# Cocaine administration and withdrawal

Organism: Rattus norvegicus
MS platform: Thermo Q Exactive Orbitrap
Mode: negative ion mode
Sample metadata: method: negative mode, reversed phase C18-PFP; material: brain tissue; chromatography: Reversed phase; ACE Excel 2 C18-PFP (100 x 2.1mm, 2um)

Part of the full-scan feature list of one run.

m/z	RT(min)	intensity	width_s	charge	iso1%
437.7	0.67	3.2e4	4	-	-
905.3	0.67	2.8e4	2	-	-
881.1	0.67	2.7e4	4	-	-
505.9	0.67	2.6e4	4	-	-
380.0	0.67	2.5e4	3	-	-
410.0	0.67	2.5e4	3	-	-
712.9	0.67	2.5e4	4	-	-
358.1	0.67	2.4e4	4	-	-
704.9	0.67	2.4e4	4	-	-
422.0	0.67	2.3e4	4	-	-
577.8	0.67	2.3e4	4	-	-
434.7	0.67	2.3e4	2	-	-
460.0	0.67	2.3e4	3	-	-
412.0	0.67	2.2e4	4	-	-
598.8	0.67	2.2e4	2	-	-
503.8	0.67	2.1e4	5	-	-
740.6	0.67	2.1e4	2	-	-
476.9	0.67	2.1e4	5	-	-
473.9	0.67	2.1e4	3	-	-
612.9	0.67	2.1e4	4	-	-
939.3	0.67	2.0e4	3	-	-
274.0	0.67	2.0e4	4	-	-
877.4	0.67	2.0e4	2	-	-
874.1	0.67	2.0e4	2	-	-
418.8	0.67	1.8e4	2	-	-
601.8	0.67	1.8e4	4	-	-
807.1	0.67	1.8e4	2	-	-
575.1	0.67	1.8e4	6	-	-
744.9	0.67	1.7e4	4	-	-
621.9	0.67	1.6e4	4	-	-
423.9	0.67	1.5e4	4	-	-
926.3	0.67	1.5e4	3	-	-
455.9	0.67	1.5e4	4	-	-
545.1	0.67	1.2e4	4	-	-
105.1	0.68	4.1e4	2	-	-
280.1	0.68	4.1e4	3	-	-
381.0	0.68	3.8e4	2	-	-
331.1	0.68	3.7e4	4	-	-
405.9	0.68	3.6e4	2	-	-
411.0	0.68	3.5e4	4	-	-
